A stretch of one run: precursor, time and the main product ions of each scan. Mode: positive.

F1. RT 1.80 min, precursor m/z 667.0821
622.0295 ... 100%; 540.0015 ... 16%; 623.0306 ... 15%; 393.9762 ... 11%; 331.9591 ... 7%; 334.9311 ... 7%; 497.7787 ... 7%; 325.9402 ... 7%; 274.9304 ... 7%; 475.9903 ... 6%; 292.9901 ... 6%; 519.9892 ... 6%; 292.9397 ... 5%; 457.9739 ... 5%

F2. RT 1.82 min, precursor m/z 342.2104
297.1548 ... 100%; 342.2055 ... 64%; 192.9310 ... 49%; 263.1065 ... 39%; 172.9565 ... 33%; 298.9586 ... 32%; 298.1448 ... 31%; 192.1045 ... 28%; 263.1406 ... 25%; 281.1608 ... 14%

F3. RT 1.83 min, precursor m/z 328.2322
283.1702 ... 100%; 328.2365 ... 69%; 247.1165 ... 55%; 229.0422 ... 48%; 129.1003 ... 47%; 259.1208 ... 41%; 309.2559 ... 39%; 116.0679 ... 38%; 284.1647 ... 36%; 174.9912 ... 27%; 310.1833 ... 21%; 297.1470 ... 16%; 285.6972 ... 10%; 268.1797 ... 8%

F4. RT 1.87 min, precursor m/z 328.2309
283.1730 ... 100%; 284.1653 ... 30%; 326.3080 ... 28%; 193.1354 ... 27%; 297.1482 ... 25%; 204.0756 ... 22%; 310.1802 ... 22%; 225.0402 ... 17%; 231.8983 ... 12%; 247.1018 ... 7%

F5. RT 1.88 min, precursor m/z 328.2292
328.2303 ... 100%; 283.1751 ... 71%; 133.0898 ... 25%; 267.2678 ... 25%; 284.1840 ... 23%; 285.2742 ... 22%; 85.1002 ... 20%; 140.0650 ... 16%; 247.0959 ... 15%; 326.0228 ... 15%; 295.9595 ... 15%; 139.1085 ... 15%; 235.8705 ... 13%; 191.0846 ... 13%

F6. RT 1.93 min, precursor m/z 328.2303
283.1736 ... 100%; 328.2307 ... 73%; 310.1878 ... 18%; 177.1130 ... 14%; 283.2135 ... 13%; 183.0867 ... 12%; 239.1522 ... 12%; 298.0378 ... 10%; 200.8755 ... 9%; 178.1177 ... 7%; 282.1982 ... 7%; 311.1790 ... 7%; 326.3063 ... 6%; 265.1700 ... 5%

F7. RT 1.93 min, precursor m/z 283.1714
283.1695 ... 100%; 133.0842 ... 76%; 239.1467 ... 29%; 258.9199 ... 25%; 221.1079 ... 23%; 265.0978 ... 21%; 266.1647 ... 21%; 195.1211 ... 17%; 264.0846 ... 16%; 142.1645 ... 15%; 134.0860 ... 14%; 242.9637 ... 13%; 203.0969 ... 13%; 131.0683 ... 13%

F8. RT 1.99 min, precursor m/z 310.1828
310.1819 ... 100%; 204.1256 ... 46%; 116.0724 ... 42%; 101.0559 ... 40%; 253.2924 ... 39%; 282.1835 ... 38%; 141.1710 ... 33%; 248.1519 ... 31%; 272.9407 ... 29%; 162.0749 ... 28%; 291.1194 ... 27%; 266.1573 ... 26%; 132.0931 ... 24%; 115.0950 ... 24%

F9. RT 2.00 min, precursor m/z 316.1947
263.1472 ... 100%; 175.0979 ... 41%; 216.1210 ... 36%; 103.0394 ... 24%; 314.2713 ... 22%; 157.1049 ... 15%; 191.0876 ... 15%; 280.9847 ... 14%; 229.1219 ... 13%; 297.1533 ... 13%; 311.8769 ... 12%; 85.0212 ... 11%; 186.0352 ... 8%

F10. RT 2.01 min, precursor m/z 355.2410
310.1883 ... 100%; 204.1224 ... 96%; 311.1950 ... 37%; 160.0963 ... 32%; 177.1256 ... 21%; 312.9965 ... 21%; 149.1201 ... 17%; 326.2094 ... 16%; 252.0868 ... 16%; 116.0679 ... 16%; 309.7054 ... 10%; 282.1876 ... 10%; 313.7722 ... 10%; 248.1493 ... 6%

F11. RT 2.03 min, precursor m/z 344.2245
263.1492 ... 100%; 344.2220 ... 91%; 297.1513 ... 62%; 342.2066 ... 40%; 163.0722 ... 34%; 326.1712 ... 28%; 264.1477 ... 26%; 280.8585 ... 26%; 342.2329 ... 24%; 299.1927 ... 22%; 127.0990 ... 22%; 103.0376 ... 19%; 175.0885 ... 19%; 175.1160 ... 16%

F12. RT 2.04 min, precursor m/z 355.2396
310.1854 ... 100%; 160.0964 ... 37%; 292.1711 ... 33%; 116.0707 ... 29%; 204.1219 ... 21%; 248.1399 ... 20%; 282.1917 ... 18%; 337.2001 ... 13%; 205.1271 ... 13%; 177.1267 ... 11%; 293.1839 ... 10%; 322.1476 ... 9%; 307.2641 ... 9%; 311.1851 ... 9%

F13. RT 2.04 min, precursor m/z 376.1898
376.1940 ... 100%; 304.1807 ... 13%; 332.1785 ... 12%; 249.8418 ... 10%; 297.1566 ... 10%; 237.1152 ... 9%; 246.9801 ... 9%; 306.1698 ... 8%; 243.0617 ... 5%; 333.0774 ... 5%

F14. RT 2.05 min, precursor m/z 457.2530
240.1180 ... 100%; 379.2488 ... 15%; 253.0356 ... 14%; 264.1789 ... 14%; 249.1503 ... 12%; 220.1537 ... 11%; 228.1115 ... 11%; 242.1255 ... 10%; 381.2631 ... 8%; 364.0195 ... 7%; 338.2126 ... 3%; 350.2018 ... 3%

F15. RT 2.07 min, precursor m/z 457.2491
240.1193 ... 100%; 242.1352 ... 14%; 241.1200 ... 12%; 326.2143 ... 10%; 209.1556 ... 9%; 163.1094 ... 9%; 264.1848 ... 9%; 398.8724 ... 8%; 132.0764 ... 8%; 413.2256 ... 7%; 394.8888 ... 7%; 240.1940 ... 7%; 123.1122 ... 7%; 229.1174 ... 6%

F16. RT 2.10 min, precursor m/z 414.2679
414.2667 ... 100%; 176.1259 ... 12%; 228.1174 ... 11%; 156.9557 ... 9%; 308.2071 ... 6%; 101.0598 ... 5%; 220.1529 ... 5%; 264.1776 ... 4%; 397.1899 ... 4%; 312.2741 ... 4%; 249.1430 ... 3%; 283.1644 ... 1%

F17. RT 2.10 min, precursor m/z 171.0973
171.0963 ... 100%; 144.0453 ... 20%; 168.0939 ... 15%

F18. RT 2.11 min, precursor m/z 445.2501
228.1211 ... 100%; 240.1205 ... 29%; 289.1340 ... 18%; 117.0656 ... 17%; 344.9327 ... 17%; 417.1416 ... 16%; 362.1768 ... 13%; 183.0182 ... 13%; 213.0874 ... 11%; 282.1355 ... 11%; 114.0591 ... 11%; 330.1863 ... 10%; 410.0795 ... 10%; 138.0501 ... 10%

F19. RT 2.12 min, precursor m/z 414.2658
414.2668 ... 100%; 220.1534 ... 13%; 222.1541 ... 6%; 396.1593 ... 4%; 221.1512 ... 3%; 264.1899 ... 3%; 379.1793 ... 3%; 265.1715 ... 3%; 81.0695 ... 3%; 352.2269 ... 3%; 228.1162 ... 3%; 253.1700 ... 3%; 332.1665 ... 3%; 358.0729 ... 2%

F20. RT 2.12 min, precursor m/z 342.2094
297.1558 ... 100%; 342.2121 ... 82%; 190.1127 ... 22%; 164.0871 ... 21%; 281.1561 ... 19%; 340.1985 ... 17%; 251.1421 ... 16%; 203.0998 ... 16%; 313.2124 ... 16%; 279.9863 ... 15%; 296.2269 ... 15%; 169.1039 ... 14%; 298.1904 ... 14%; 175.0750 ... 13%

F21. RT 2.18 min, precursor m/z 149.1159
149.1144 ... 100%; 131.9985 ... 93%; 113.9788 ... 61%

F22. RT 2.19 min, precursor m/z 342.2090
297.1564 ... 100%; 327.2012 ... 74%; 324.2042 ... 24%; 177.1078 ... 23%; 89.0583 ... 18%; 103.0368 ... 16%; 261.9846 ... 15%; 104.0417 ... 13%; 279.9892 ... 12%; 265.1610 ... 12%; 322.1262 ... 12%; 175.0946 ... 11%; 313.1959 ... 10%; 144.0660 ... 9%

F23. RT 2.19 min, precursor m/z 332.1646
332.1666 ... 100%; 298.0524 ... 10%; 275.0919 ... 9%; 175.0721 ... 8%; 308.9075 ... 7%; 213.0888 ... 6%; 185.1037 ... 6%; 164.0564 ... 6%; 330.2103 ... 5%; 151.0714 ... 5%; 271.2038 ... 4%; 329.7651 ... 3%; 329.8039 ... 3%

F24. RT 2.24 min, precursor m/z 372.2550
327.2013 ... 100%; 372.2600 ... 98%; 354.2096 ... 38%; 160.0937 ... 13%; 336.2035 ... 13%; 133.0846 ... 12%; 177.1100 ... 11%; 116.0688 ... 7%; 328.2046 ... 6%; 355.2064 ... 6%; 221.1446 ... 5%; 151.0980 ... 5%; 204.1221 ... 5%; 239.1484 ... 5%

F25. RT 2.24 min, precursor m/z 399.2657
354.2125 ... 100%; 160.0983 ... 16%; 204.1187 ... 16%; 355.2178 ... 15%; 248.1496 ... 12%; 336.1990 ... 9%; 205.1225 ... 8%; 132.0990 ... 7%; 220.1629 ... 6%; 326.2199 ... 6%; 199.0718 ... 5%; 292.1733 ... 5%; 355.1708 ... 5%; 380.1851 ... 5%

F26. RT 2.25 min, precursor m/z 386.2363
386.2325 ... 100%; 341.1827 ... 26%; 350.2188 ... 26%; 371.1955 ... 22%; 323.1621 ... 17%; 351.2778 ... 16%; 165.1196 ... 16%; 368.1874 ... 15%; 341.2148 ... 14%; 218.1032 ... 12%; 174.1087 ... 12%; 198.1447 ... 11%; 307.1781 ... 11%; 294.2136 ... 11%

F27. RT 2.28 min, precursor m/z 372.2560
372.2599 ... 100%; 327.1992 ... 71%; 133.0844 ... 11%; 354.2078 ... 9%; 177.1147 ... 8%; 328.2062 ... 6%; 325.2061 ... 5%; 265.1726 ... 5%; 134.0885 ... 5%; 355.2111 ... 4%; 354.2727 ... 4%; 266.1735 ... 3%; 328.3156 ... 3%; 220.1319 ... 3%

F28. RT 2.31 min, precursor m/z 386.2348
386.2358 ... 100%; 341.1891 ... 52%; 174.1137 ... 52%; 368.2287 ... 50%; 350.2186 ... 50%; 342.1837 ... 34%; 103.0391 ... 23%; 225.1208 ... 20%; 295.1764 ... 18%; 190.0955 ... 18%; 384.1603 ... 17%; 304.1565 ... 16%; 175.1179 ... 14%; 341.1611 ... 14%

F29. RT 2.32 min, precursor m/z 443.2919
398.2350 ... 100%; 380.2307 ... 35%; 400.2433 ... 32%; 399.2342 ... 22%; 248.1532 ... 22%; 126.0523 ... 19%; 249.1503 ... 19%; 414.2397 ... 18%; 121.0859 ... 17%; 441.1866 ... 16%; 264.1889 ... 15%; 204.1224 ... 15%; 409.0794 ... 15%; 84.0533 ... 14%

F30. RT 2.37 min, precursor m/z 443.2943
398.2360 ... 100%; 248.1499 ... 29%; 292.1754 ... 22%; 160.0969 ... 21%; 370.2417 ... 19%; 399.2406 ... 17%; 204.1220 ... 17%; 380.2250 ... 12%; 336.1950 ... 10%; 381.2285 ... 10%; 146.0772 ... 9%; 132.1041 ... 6%; 186.9872 ... 5%; 349.0951 ... 5%

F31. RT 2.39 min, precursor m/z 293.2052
248.1482 ... 100%; 188.1280 ... 64%; 249.1497 ... 11%; 189.1328 ... 9%; 206.1454 ... 8%; 153.1096 ... 6%; 177.0530 ... 6%; 185.1284 ... 5%; 208.1432 ... 4%; 127.1543 ... 4%; 188.0724 ... 4%; 170.1133 ... 4%; 230.1311 ... 3%; 275.0905 ... 3%

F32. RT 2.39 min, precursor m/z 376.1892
374.1729 ... 100%; 319.1371 ... 97%; 297.1152 ... 96%; 207.1183 ... 81%; 270.1218 ... 66%; 286.0941 ... 62%; 376.1910 ... 56%; 184.0960 ... 49%; 175.0921 ... 38%; 357.1617 ... 38%

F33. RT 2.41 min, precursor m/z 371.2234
371.2206 ... 100%; 133.0857 ... 26%; 177.1172 ... 17%; 89.0627 ... 12%; 241.1484 ... 8%; 221.1384 ... 7%; 327.2046 ... 4%; 355.2392 ... 4%; 206.1330 ... 4%; 337.1973 ... 4%; 86.0567 ... 4%; 283.1355 ... 4%; 285.1041 ... 4%; 195.1222 ... 3%

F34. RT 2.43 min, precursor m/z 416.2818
416.2843 ... 100%; 371.2255 ... 59%; 398.2376 ... 18%; 133.0849 ... 14%; 372.2319 ... 8%; 399.2339 ... 6%; 177.1083 ... 4%; 371.2846 ... 3%; 283.1779 ... 3%; 380.2274 ... 3%; 369.2257 ... 3%; 89.0616 ... 2%; 239.1546 ... 2%; 90.0604 ... 2%

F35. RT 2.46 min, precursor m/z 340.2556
340.2545 ... 100%; 322.2563 ... 46%; 209.1649 ... 22%; 323.2531 ... 17%; 297.1586 ... 10%; 127.0391 ... 10%; 228.1735 ... 9%; 292.1966 ... 9%; 217.1024 ... 8%; 131.1188 ... 7%; 177.0558 ... 7%; 322.1857 ... 7%; 299.3480 ... 7%; 305.1610 ... 6%

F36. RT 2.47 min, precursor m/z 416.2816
416.2845 ... 100%; 371.2278 ... 54%; 398.2391 ... 10%; 177.1111 ... 7%; 372.2325 ... 6%; 133.0835 ... 6%; 89.0574 ... 2%; 370.2257 ... 2%; 134.0886 ... 2%; 195.1231 ... 1%; 221.1393 ... 1%; 399.2371 ... 1%; 353.1270 ... 1%; 265.1632 ... 1%

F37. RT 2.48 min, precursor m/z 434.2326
434.2346 ... 100%; 228.1207 ... 13%; 217.1028 ... 8%; 228.1530 ... 6%; 218.1097 ... 3%; 431.2847 ... 3%; 214.0696 ... 3%; 278.1260 ... 3%; 335.1157 ... 3%; 387.2189 ... 2%; 157.0845 ... 2%; 432.2099 ... 2%; 228.1839 ... 2%; 323.9767 ... 2%

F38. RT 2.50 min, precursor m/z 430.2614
430.2668 ... 100%; 385.2093 ... 40%; 412.2539 ... 8%; 228.1171 ... 7%; 235.1135 ... 7%; 177.1130 ... 6%; 386.2111 ... 6%; 175.0917 ... 5%; 133.0914 ... 5%; 367.1905 ... 5%; 218.1361 ... 5%; 428.2671 ... 4%; 332.0933 ... 3%; 225.0180 ... 3%

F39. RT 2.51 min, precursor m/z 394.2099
394.2151 ... 100%; 88.0407 ... 34%; 223.1009 ... 32%; 311.1811 ... 32%; 233.9932 ... 30%; 305.0327 ... 28%; 307.1255 ... 26%; 333.1843 ... 21%; 133.0880 ... 19%; 333.1255 ... 19%; 379.1542 ... 17%; 391.1975 ... 15%; 392.4067 ... 15%; 270.8817 ... 11%

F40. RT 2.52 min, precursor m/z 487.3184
442.2621 ... 100%; 443.2673 ... 29%; 204.1239 ... 18%; 248.1476 ... 17%; 292.1768 ... 13%; 414.2640 ... 11%; 472.2785 ... 11%; 336.2002 ... 9%; 424.2471 ... 9%; 410.2423 ... 8%; 415.2732 ... 8%; 472.2534 ... 7%; 278.1533 ... 6%; 81.0362 ... 5%

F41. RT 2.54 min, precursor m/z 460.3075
460.3124 ... 100%; 415.2511 ... 30%; 416.2577 ... 9%; 442.2649 ... 8%; 133.0850 ... 7%; 177.1150 ... 6%; 221.1366 ... 4%; 86.0551 ... 4%; 412.2551 ... 3%; 457.6721 ... 2%; 265.1601 ... 2%; 284.1767 ... 2%; 204.1218 ... 2%; 283.1703 ... 2%

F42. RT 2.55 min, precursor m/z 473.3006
456.2796 ... 100%; 174.1104 ... 93%; 218.1394 ... 82%; 262.1620 ... 57%; 457.2859 ... 53%; 438.2659 ... 53%; 306.1851 ... 31%; 429.2287 ... 30%; 307.1954 ... 23%; 350.2249 ... 20%; 458.2909 ... 17%; 394.2350 ... 15%; 455.2492 ... 14%; 263.1587 ... 13%

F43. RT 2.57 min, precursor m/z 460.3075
460.3103 ... 100%; 415.2514 ... 22%; 442.2640 ... 8%; 416.2583 ... 6%; 177.1115 ... 5%; 133.0845 ... 3%; 248.1456 ... 2%; 396.2498 ... 2%; 263.1734 ... 2%; 151.0977 ... 1%; 221.1426 ... 1%; 415.2963 ... 1%; 237.1365 ... 1%; 443.2667 ... 1%

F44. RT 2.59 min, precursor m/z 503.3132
486.2897 ... 100%; 487.2933 ... 34%; 248.1494 ... 21%; 204.1206 ... 12%; 456.2797 ... 11%; 292.1728 ... 11%; 336.2061 ... 10%; 380.2242 ... 10%; 262.1645 ... 9%; 160.0963 ... 9%; 458.2960 ... 7%; 468.2761 ... 7%; 306.1896 ... 7%; 488.2969 ... 5%

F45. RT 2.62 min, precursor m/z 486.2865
486.2912 ... 100%; 292.1722 ... 33%; 248.1493 ... 31%; 204.1240 ... 23%; 336.2026 ... 21%; 249.1503 ... 10%; 442.2605 ... 9%; 116.0706 ... 9%; 337.2015 ... 8%; 293.1723 ... 8%; 160.0942 ... 7%; 380.2303 ... 7%; 424.2527 ... 5%; 176.1264 ... 5%

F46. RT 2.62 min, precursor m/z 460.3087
460.3137 ... 100%; 442.2671 ... 65%; 415.2550 ... 47%; 443.2672 ... 22%; 336.1924 ... 13%; 444.2672 ... 12%; 416.2664 ... 10%; 397.2365 ... 8%; 237.1127 ... 7%; 444.2189 ... 7%; 323.1130 ... 7%; 133.0807 ... 7%; 283.1886 ... 7%; 323.1614 ... 7%

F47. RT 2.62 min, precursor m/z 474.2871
474.2917 ... 100%; 429.2348 ... 36%; 456.2804 ... 17%; 430.2376 ... 6%; 103.0410 ... 6%; 279.1393 ... 4%; 120.0839 ... 3%; 366.1173 ... 3%; 101.9627 ... 3%; 392.0159 ... 3%; 133.0872 ... 3%; 130.0845 ... 3%; 213.9674 ... 3%; 177.1082 ... 3%

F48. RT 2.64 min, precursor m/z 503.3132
486.2912 ... 100%; 487.2985 ... 33%; 458.2977 ... 15%; 456.2733 ... 15%; 292.1765 ... 14%; 218.1358 ... 13%; 204.1220 ... 13%; 248.1468 ... 13%; 174.1130 ... 10%; 262.1609 ... 9%; 337.2012 ... 9%; 264.1800 ... 9%; 501.3038 ... 8%; 484.2750 ... 8%

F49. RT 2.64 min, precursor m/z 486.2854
486.2874 ... 100%; 292.1741 ... 96%; 336.2002 ... 91%; 470.2862 ... 45%; 337.2020 ... 43%; 248.1182 ... 40%; 425.2469 ... 35%; 316.1493 ... 32%; 283.1550 ... 32%; 102.0505 ... 31%; 85.0266 ... 30%; 442.2664 ... 30%; 458.2861 ... 29%; 208.0902 ... 29%

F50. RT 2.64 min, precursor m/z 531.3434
486.2939 ... 100%; 248.1463 ... 43%; 292.1724 ... 39%; 516.2987 ... 39%; 336.1951 ... 23%; 487.3019 ... 21%; 267.1458 ... 20%; 380.2363 ... 20%; 501.3225 ... 16%; 160.0920 ... 15%; 517.2991 ... 15%; 442.7954 ... 14%; 445.7530 ... 13%; 496.2753 ... 13%

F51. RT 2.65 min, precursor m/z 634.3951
634.3937 ... 100%; 508.2722 ... 16%; 306.0786 ... 13%; 322.2108 ... 12%; 170.1138 ... 12%; 186.1261 ... 12%; 552.1843 ... 11%; 576.4123 ... 10%; 169.0997 ... 10%; 168.1155 ... 9%; 576.0469 ... 9%; 433.9329 ... 8%; 461.2679 ... 8%; 460.2610 ... 7%

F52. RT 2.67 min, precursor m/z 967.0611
922.0115 ... 100%; 923.0397 ... 15%; 923.0053 ... 12%; 657.9788 ... 6%; 677.9664 ... 6%; 789.9921 ... 5%; 791.0020 ... 5%; 95.0455 ... 5%; 403.2559 ... 5%; 924.0280 ... 5%; 209.1190 ... 5%; 497.0896 ... 4%; 543.9704 ... 4%; 819.3976 ... 4%

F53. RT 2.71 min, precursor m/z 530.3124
530.3151 ... 100%; 336.2015 ... 25%; 292.1738 ... 21%; 248.1486 ... 20%; 380.2261 ... 14%; 486.2909 ... 10%; 424.2560 ... 5%; 514.2812 ... 5%; 308.2034 ... 4%; 204.1221 ... 4%; 160.0982 ... 4%; 249.1567 ... 4%; 264.1840 ... 4%; 293.1811 ... 3%

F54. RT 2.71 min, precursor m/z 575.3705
530.3157 ... 100%; 531.3167 ... 33%; 292.1765 ... 30%; 248.1484 ... 29%; 380.2331 ... 17%; 336.2016 ... 16%; 204.1226 ... 13%; 424.2527 ... 12%; 293.1805 ... 10%; 532.3138 ... 10%; 575.3712 ... 9%; 560.3205 ... 9%; 502.3224 ... 8%; 220.1491 ... 6%

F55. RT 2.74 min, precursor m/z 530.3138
530.3179 ... 100%; 204.1240 ... 35%; 264.1835 ... 35%; 180.9012 ... 33%; 336.1927 ... 30%; 292.1743 ... 29%; 453.2829 ... 26%; 522.2291 ... 25%; 249.1567 ... 20%; 258.9986 ... 19%; 259.1665 ... 19%; 380.2272 ... 18%; 466.9681 ... 18%; 325.2742 ... 17%

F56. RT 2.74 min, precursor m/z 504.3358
103.0350 ... 100%; 487.2524 ... 95%; 504.3329 ... 67%; 415.2559 ... 52%; 228.1235 ... 48%; 487.3005 ... 41%; 459.2876 ... 39%; 133.0974 ... 38%; 367.1979 ... 37%; 191.1018 ... 37%; 441.2339 ... 35%; 295.1649 ... 30%; 283.1731 ... 30%; 383.2185 ... 27%

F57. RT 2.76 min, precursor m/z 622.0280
622.0275 ... 100%; 574.3417 ... 16%; 540.0111 ... 8%; 248.1505 ... 7%; 292.1724 ... 6%; 413.9823 ... 6%; 290.9236 ... 5%; 229.9178 ... 4%; 619.3974 ... 4%; 557.9982 ... 4%; 311.9473 ... 3%; 468.2754 ... 3%; 433.9951 ... 3%; 572.3002 ... 3%

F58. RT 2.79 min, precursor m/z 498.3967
453.3437 ... 100%; 435.3319 ... 27%; 454.3468 ... 22%; 209.1605 ... 12%; 436.3372 ... 6%; 322.2467 ... 6%; 455.3461 ... 4%; 227.1804 ... 3%; 498.3991 ... 3%; 453.2612 ... 3%; 114.0919 ... 3%; 291.0670 ... 3%; 453.4146 ... 3%; 424.0302 ... 3%

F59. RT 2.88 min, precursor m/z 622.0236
622.0277 ... 100%; 619.3678 ... 12%; 540.0106 ... 10%; 455.9885 ... 6%; 393.9681 ... 5%; 292.1738 ... 5%; 228.9117 ... 5%; 413.9796 ... 4%; 618.3606 ... 4%; 558.0199 ... 4%; 424.2535 ... 4%; 337.2045 ... 3%; 289.9431 ... 3%; 309.9504 ... 3%

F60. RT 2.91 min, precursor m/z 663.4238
622.0390 ... 100%; 618.3771 ... 63%; 204.1200 ... 34%; 290.9371 ... 28%; 292.1727 ... 28%; 551.0594 ... 26%; 199.1352 ... 23%; 178.0808 ... 22%; 291.1534 ... 22%; 627.8899 ... 22%; 248.9113 ... 19%; 518.8566 ... 18%; 510.9189 ... 18%; 393.9599 ... 16%

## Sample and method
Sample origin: Homo sapiens
Acquired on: maXis
Preparation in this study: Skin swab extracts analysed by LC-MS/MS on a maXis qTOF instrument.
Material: skin swab extract
Data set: skin swabs
